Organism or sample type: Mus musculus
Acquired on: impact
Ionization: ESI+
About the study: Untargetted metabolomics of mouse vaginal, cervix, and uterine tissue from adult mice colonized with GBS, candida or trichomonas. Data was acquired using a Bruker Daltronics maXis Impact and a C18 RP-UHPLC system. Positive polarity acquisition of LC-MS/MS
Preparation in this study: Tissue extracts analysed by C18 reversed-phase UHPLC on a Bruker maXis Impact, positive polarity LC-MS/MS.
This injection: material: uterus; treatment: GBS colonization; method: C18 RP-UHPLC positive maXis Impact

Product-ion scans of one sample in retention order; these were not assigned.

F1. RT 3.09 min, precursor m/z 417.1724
high (> 33 %): [417.173]
mid (8–33 %): [368.883; 202.105; 359.878]
low (≤ 8 %): [350.878; 320.884; 386.885; 102.091; 329.879; 299.899; 297.897; 321.894; 342.878; 341.866; 269.920]

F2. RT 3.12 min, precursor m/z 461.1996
high (> 33 %): [461.199; 459.184]
low (≤ 8 %): [446.864; 428.859; 379.850; 368.889; 434.823]

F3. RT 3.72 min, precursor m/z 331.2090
high (> 33 %): [331.210]
mid (8–33 %): [329.192]
low (≤ 8 %): [202.105; 299.904; 291.897; 290.891; 308.913; 149.056]

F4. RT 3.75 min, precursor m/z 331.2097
high (> 33 %): [331.209]
mid (8–33 %): [329.192]
low (≤ 8 %): [290.903; 308.904; 269.921; 260.915; 272.886; 193.941; 149.058; 145.052]

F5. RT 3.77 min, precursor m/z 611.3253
high (> 33 %): [611.326]
mid (8–33 %): [608.317; 608.820]
low (≤ 8 %): [609.318; 129.103; 133.085; 567.799; 566.772; 502.802]

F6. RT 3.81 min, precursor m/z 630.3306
high (> 33 %): [630.332]
low (≤ 8 %): [573.079]

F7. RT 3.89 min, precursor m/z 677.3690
high (> 33 %): [677.366]
mid (8–33 %): [674.361; 674.861; 675.357]
low (≤ 8 %): [155.081; 133.088; 89.061; 136.074; 201.121]

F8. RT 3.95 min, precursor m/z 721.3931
high (> 33 %): [721.394]
mid (8–33 %): [718.388; 718.884; 129.102; 86.099]
low (≤ 8 %): [104.054; 159.095; 332.181; 698.376; 719.390]

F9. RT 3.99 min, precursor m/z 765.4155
high (> 33 %): [765.420]
mid (8–33 %): [762.913; 762.409; 260.105; 129.102; 763.412; 86.098; 120.081]
low (≤ 8 %): [110.074; 70.068; 203.064; 157.095; 373.184; 488.816; 201.122; 668.888; 133.089; 187.146; 261.109; 212.103]

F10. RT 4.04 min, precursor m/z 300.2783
high (> 33 %): [140.144; 235.167; 209.151]
mid (8–33 %): [248.941; 230.930; 275.196; 212.921; 266.951; 261.182; 171.125; 269.925; 263.734; 260.917; 141.144; 236.166]
low (≤ 8 %): [210.149; 194.908; 262.190; 290.893; 58.067; 158.025; 251.915]

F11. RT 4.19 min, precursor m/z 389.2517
high (> 33 %): [389.251]
mid (8–33 %): [387.237; 336.915]
low (≤ 8 %): [359.875; 300.895; 318.902; 202.105; 364.908; 370.883; 346.898; 355.931; 334.856; 337.917; 292.895; 368.877; 368.904; 308.918]

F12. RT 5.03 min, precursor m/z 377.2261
high (> 33 %): [377.224]
mid (8–33 %): [308.909]
low (≤ 8 %): [375.213; 290.896; 303.147; 374.889; 310.907]

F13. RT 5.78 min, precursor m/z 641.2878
high (> 33 %): [300.112; 233.076; 119.085; 367.148]
mid (8–33 %): [166.039; 175.044; 242.081; 437.195; 301.114; 434.188; 471.173; 434.688]
low (≤ 8 %): [153.031; 236.089; 254.094; 161.096; 234.080; 438.195; 368.148; 245.093; 489.183; 135.081]

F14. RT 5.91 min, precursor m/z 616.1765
high (> 33 %): [616.175]
mid (8–33 %): [557.165; 558.165; 540.004; 558.018]
low (≤ 8 %): [475.991; 614.175; 477.985; 555.178; 523.781; 559.170]

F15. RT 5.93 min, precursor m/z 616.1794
high (> 33 %): [616.176; 557.166]
mid (8–33 %): [558.169; 540.007; 614.179]
low (≤ 8 %): [455.985; 559.158; 393.968; 413.973; 351.966; 184.073; 289.942]

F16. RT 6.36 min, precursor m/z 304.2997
high (> 33 %): [212.238; 91.055; 304.300]
mid (8–33 %): [213.239; 172.954; 190.959; 184.073]
low (≤ 8 %): [136.932; 262.917]

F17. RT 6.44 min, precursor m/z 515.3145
high (> 33 %): [459.248; 104.108]
mid (8–33 %): [313.272; 146.981; 460.251]
low (≤ 8 %): [184.075; 478.331; 86.098]

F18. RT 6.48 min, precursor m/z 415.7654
high (> 33 %): [184.074; 335.189; 353.202; 104.107]
mid (8–33 %): [228.979; 277.156; 131.000; 158.040; 216.978; 167.045; 112.991; 198.968; 331.216; 86.098; 240.101; 313.205; 180.956; 317.178; 336.194; 149.012; 125.001; 354.207]

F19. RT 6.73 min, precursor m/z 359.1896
high (> 33 %): [359.190; 341.178]
mid (8–33 %): [342.182]
low (≤ 8 %): [201.042; 265.073; 97.968; 247.064; 236.071; 254.081; 146.996; 266.080; 129.993; 267.089; 165.006; 110.975; 115.978; 141.025; 203.058; 128.985; 218.061]

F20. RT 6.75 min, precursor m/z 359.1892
high (> 33 %): [359.191; 341.178]
mid (8–33 %): [342.183]
low (≤ 8 %): [201.043; 265.074; 247.065; 183.034; 262.919; 254.083; 202.051; 110.976; 97.968; 165.019; 129.992]

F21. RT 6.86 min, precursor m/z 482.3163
high (> 33 %): [283.263]
mid (8–33 %): [284.268; 341.304]
low (≤ 8 %): [342.307; 482.316; 244.083]

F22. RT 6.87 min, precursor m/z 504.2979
high (> 33 %): [283.263]
mid (8–33 %): [504.296; 284.267; 102.092]
low (≤ 8 %): [341.305; 380.316; 461.272]

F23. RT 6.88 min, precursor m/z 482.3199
high (> 33 %): [283.263]
mid (8–33 %): [341.305; 284.267]
low (≤ 8 %): [342.310]

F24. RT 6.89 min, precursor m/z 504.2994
high (> 33 %): [283.262]
mid (8–33 %): [504.298; 284.267; 341.306; 184.072; 102.092]
low (≤ 8 %): [380.311; 206.068; 329.886; 433.192]

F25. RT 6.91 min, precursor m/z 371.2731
high (> 33 %): [371.277]
low (≤ 8 %): [180.958; 184.072; 162.947; 247.923; 265.273; 362.257; 258.042; 331.947; 198.966; 172.947; 86.096; 368.878; 190.960; 240.029]

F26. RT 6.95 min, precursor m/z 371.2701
high (> 33 %): [283.263; 198.970; 216.980; 264.269; 180.956; 162.947; 184.070]
mid (8–33 %): [258.042; 247.933; 86.102; 239.144; 118.922; 297.993]

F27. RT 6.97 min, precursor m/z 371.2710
high (> 33 %): [371.275]
mid (8–33 %): [283.264; 216.978; 264.267; 198.968]
low (≤ 8 %): [184.075; 162.946; 362.253; 284.270; 172.952; 363.269; 180.955; 261.155; 362.759; 83.088; 339.393]

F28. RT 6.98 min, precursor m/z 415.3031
high (> 33 %): [415.302]
mid (8–33 %): [371.267; 184.073; 258.042; 362.259]
low (≤ 8 %): [337.204; 216.980; 362.763; 180.955; 264.270; 198.965; 368.867; 329.889; 210.970; 163.018; 371.763; 86.097; 125.000; 104.108; 162.948; 353.192; 372.264]

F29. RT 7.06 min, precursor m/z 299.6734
high (> 33 %): [184.073; 136.931; 154.942; 172.951; 228.978; 104.107; 190.963; 210.966; 216.976]
mid (8–33 %): [180.956; 131.001; 248.942; 112.992; 118.920; 86.098; 198.967; 149.013; 125.000; 192.957; 95.087; 230.928; 246.989]

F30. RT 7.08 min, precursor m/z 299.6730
high (> 33 %): [184.074; 154.942; 104.107]
mid (8–33 %): [190.963; 136.931; 172.952; 216.979; 198.967; 228.980; 149.012; 131.002; 180.958; 230.930; 210.967; 125.001; 212.921; 192.957; 246.988; 112.991]
low (≤ 8 %): [248.940; 86.098; 266.948]

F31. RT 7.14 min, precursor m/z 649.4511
high (> 33 %): [649.450; 184.073]
low (≤ 8 %): [185.077]

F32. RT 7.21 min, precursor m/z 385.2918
high (> 33 %): [385.293]
mid (8–33 %): [283.265; 369.207; 337.204; 86.099]
low (≤ 8 %): [163.017; 338.208; 184.074; 284.265; 319.192; 303.180; 332.893; 216.976; 311.190; 314.881; 355.217; 198.970; 324.326; 340.217]

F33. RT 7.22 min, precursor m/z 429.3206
high (> 33 %): [429.320]
mid (8–33 %): [387.221; 369.210; 405.230]
low (≤ 8 %): [184.076; 388.225; 250.937; 359.187; 309.279; 81.072; 293.100; 214.920; 343.193; 86.098; 125.000; 190.965; 270.917]

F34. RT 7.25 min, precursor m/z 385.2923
high (> 33 %): [385.294]
mid (8–33 %): [337.204; 283.265; 303.181]
low (≤ 8 %): [163.016; 324.323; 319.191; 329.198; 154.945; 355.219; 338.212; 284.269; 250.939; 309.175; 242.060; 311.190; 184.077; 361.209]

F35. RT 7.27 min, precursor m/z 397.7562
high (> 33 %): [337.205]
mid (8–33 %): [319.193; 311.188; 184.073; 163.015; 331.213; 338.210; 339.218; 355.214; 125.000; 258.042; 396.227; 104.108; 329.199]
low (≤ 8 %): [293.179; 86.099; 172.951; 216.980; 313.203; 107.086]

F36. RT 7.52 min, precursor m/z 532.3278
high (> 33 %): [311.294; 532.328]
mid (8–33 %): [312.298; 102.092]
low (≤ 8 %): [408.345]

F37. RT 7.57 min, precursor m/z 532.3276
high (> 33 %): [311.294; 532.328]
mid (8–33 %): [312.297; 102.091; 408.345]

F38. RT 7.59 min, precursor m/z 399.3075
high (> 33 %): [399.309]
mid (8–33 %): [337.205]
low (≤ 8 %): [163.015; 311.186; 184.074; 338.210; 124.999; 319.197; 355.214; 329.202; 86.096; 339.223; 198.968; 335.191; 331.216; 162.948; 181.025; 154.942; 293.177; 292.912; 320.197; 180.957]

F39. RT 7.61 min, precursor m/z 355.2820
high (> 33 %): [355.282]
mid (8–33 %): [184.073; 335.189; 303.185; 264.268; 317.180]
low (≤ 8 %): [185.077; 125.001; 229.073; 247.081; 265.271; 82.065]

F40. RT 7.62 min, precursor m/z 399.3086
high (> 33 %): [399.308]
mid (8–33 %): [337.204; 338.210]
low (≤ 8 %): [163.015; 311.295; 124.999; 86.098; 355.215; 311.191; 319.195; 184.074; 198.967; 329.200; 331.214; 339.216; 180.957; 216.976; 166.065; 357.235; 124.983; 343.195; 345.218]

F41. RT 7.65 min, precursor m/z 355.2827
high (> 33 %): [355.282; 184.074]
mid (8–33 %): [303.185; 264.269; 335.194; 265.272; 317.181; 125.001]
low (≤ 8 %): [185.077; 95.086; 285.180]

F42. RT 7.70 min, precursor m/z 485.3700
high (> 33 %): [371.263; 371.769; 362.259; 380.267; 264.270]
mid (8–33 %): [184.073; 380.769; 362.762; 198.967; 258.040; 86.096; 265.274; 216.980; 104.108; 337.202; 253.141; 180.962; 320.894; 162.948]
low (≤ 8 %): [436.205]

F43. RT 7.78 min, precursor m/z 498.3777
high (> 33 %): [371.267; 362.261; 371.768; 380.270]
mid (8–33 %): [264.269; 184.074; 362.763; 258.041; 198.969; 380.771; 216.978; 180.958; 372.267; 495.569; 363.262; 265.271; 441.219; 240.031; 162.948]
low (≤ 8 %): [86.097; 253.144; 436.216]

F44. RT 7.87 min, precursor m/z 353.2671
high (> 33 %): [184.074; 264.268]
mid (8–33 %): [265.271; 124.999; 185.077]
low (≤ 8 %): [86.098; 353.267; 117.074]

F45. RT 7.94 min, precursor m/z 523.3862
high (> 33 %): [371.266; 362.259; 371.766; 380.271]
mid (8–33 %): [264.268; 362.761; 380.771; 184.073; 258.041; 216.977; 198.967; 372.269; 240.030]
low (≤ 8 %): [261.156; 363.263; 180.959; 436.216; 381.272; 239.142; 253.146; 265.272; 418.200]

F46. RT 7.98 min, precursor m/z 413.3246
high (> 33 %): [413.324; 311.295]
mid (8–33 %): [337.207; 264.269; 371.265; 312.299; 216.977; 258.038]
low (≤ 8 %): [362.262; 371.766; 184.073; 198.966; 86.097; 180.959; 338.210; 319.193; 362.765; 355.212; 162.948; 380.270; 172.950; 125.000]

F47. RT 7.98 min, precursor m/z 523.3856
high (> 33 %): [520.266; 371.266; 362.261; 521.268]
mid (8–33 %): [380.270; 371.766; 264.270; 184.074; 362.759; 380.769; 198.967; 248.145; 265.269; 343.197; 180.957]
low (≤ 8 %): [86.096; 258.043; 240.035; 372.265; 162.947; 385.282; 190.966]

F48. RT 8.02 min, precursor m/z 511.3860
high (> 33 %): [371.266; 362.260; 371.767; 380.270]
mid (8–33 %): [264.268; 362.762; 380.772; 258.041; 216.978; 198.968; 184.073; 372.268; 240.030]
low (≤ 8 %): [265.269; 180.957; 363.263; 104.108; 162.946; 239.142; 261.155; 436.214; 248.148]

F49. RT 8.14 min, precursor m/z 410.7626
high (> 33 %): [337.205]
mid (8–33 %): [371.266; 362.261; 198.967; 264.268; 355.216; 371.769; 319.194; 338.208; 216.979; 184.074; 86.098; 163.015; 180.957; 362.763; 311.295; 380.271; 258.040]
low (≤ 8 %): [124.998; 162.945; 339.216; 380.768]

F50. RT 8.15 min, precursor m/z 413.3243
high (> 33 %): [337.205; 371.264]
mid (8–33 %): [362.262; 264.268; 413.323; 338.209; 184.074; 163.016; 86.097; 319.197; 198.968; 216.978; 180.958; 258.040; 362.763; 311.294; 380.267; 371.765; 355.214; 345.211; 124.999]
low (≤ 8 %): [104.108]

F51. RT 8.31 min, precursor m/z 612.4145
high (> 33 %): [612.417]
mid (8–33 %): [255.233; 283.262]
low (≤ 8 %): [256.236; 284.267; 184.071; 609.348; 553.372]

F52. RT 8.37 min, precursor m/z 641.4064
high (> 33 %): [641.409]
mid (8–33 %): [639.396]
low (≤ 8 %): [283.264; 384.275; 301.213; 184.072; 638.377; 385.282; 639.302; 478.318; 638.473]

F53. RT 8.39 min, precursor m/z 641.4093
high (> 33 %): [641.408]
mid (8–33 %): [639.393]
low (≤ 8 %): [283.262; 184.074; 134.057; 638.384; 385.268; 384.274; 311.295; 158.966; 255.231]

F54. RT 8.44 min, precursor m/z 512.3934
high (> 33 %): [371.266; 371.766; 362.260; 264.271]
mid (8–33 %): [372.271; 380.276; 362.757; 184.073; 258.040; 380.774; 248.146; 261.157; 381.277; 509.555; 198.969; 382.782; 265.271; 180.959; 240.029]
low (≤ 8 %): [510.552; 419.212]

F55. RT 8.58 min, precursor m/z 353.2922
high (> 33 %): [184.074]
mid (8–33 %): [264.271; 125.000]
low (≤ 8 %): [86.097; 265.270]

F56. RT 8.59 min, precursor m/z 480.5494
high (> 33 %): [480.550]
mid (8–33 %): [462.504]
low (≤ 8 %): [256.262; 184.076; 142.938]

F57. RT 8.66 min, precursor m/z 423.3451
high (> 33 %): [367.195; 423.343]
mid (8–33 %): [368.199; 337.205; 163.015; 125.000; 86.098; 184.075; 343.194; 419.256; 331.217; 240.917; 181.024; 345.210; 353.199; 371.226; 363.220]
low (≤ 8 %): [222.906; 389.233; 361.209; 360.851; 420.259]

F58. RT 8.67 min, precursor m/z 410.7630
high (> 33 %): [343.193; 361.207; 337.204; 125.001]
mid (8–33 %): [184.072; 344.201; 163.017; 86.098; 331.216; 362.208; 338.213; 339.221; 345.201; 216.977]
low (≤ 8 %): [319.194; 198.969; 355.214; 335.190; 258.046; 313.206; 180.958; 181.024]

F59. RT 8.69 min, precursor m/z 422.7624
high (> 33 %): [367.196; 368.197]
mid (8–33 %): [184.075; 163.016; 124.999; 337.206; 343.193; 419.258; 345.213; 363.222; 86.097; 216.976; 240.914; 361.207; 421.235; 313.208]
low (≤ 8 %): [353.202; 371.216; 327.219; 420.265; 264.264; 385.197]

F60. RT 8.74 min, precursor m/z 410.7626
high (> 33 %): [343.195; 361.205]
mid (8–33 %): [344.198; 163.015; 125.000; 331.218; 86.098; 184.073; 362.207]
low (≤ 8 %): [337.204; 181.027; 338.213; 162.947; 313.203]

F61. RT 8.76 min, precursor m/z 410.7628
high (> 33 %): [343.195; 361.205]
mid (8–33 %): [344.197; 163.016; 125.000; 86.098; 331.218; 362.209; 184.072]
low (≤ 8 %): [337.205; 162.946; 211.061]

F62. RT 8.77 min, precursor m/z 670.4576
high (> 33 %): [670.459]
mid (8–33 %): [311.295; 283.264]
low (≤ 8 %): [668.616; 184.075; 312.298; 284.266; 667.416; 667.491; 668.426]

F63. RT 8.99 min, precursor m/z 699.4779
high (> 33 %): [699.478; 184.073]
low (≤ 8 %): [311.296; 337.276; 185.076; 697.472; 664.439]
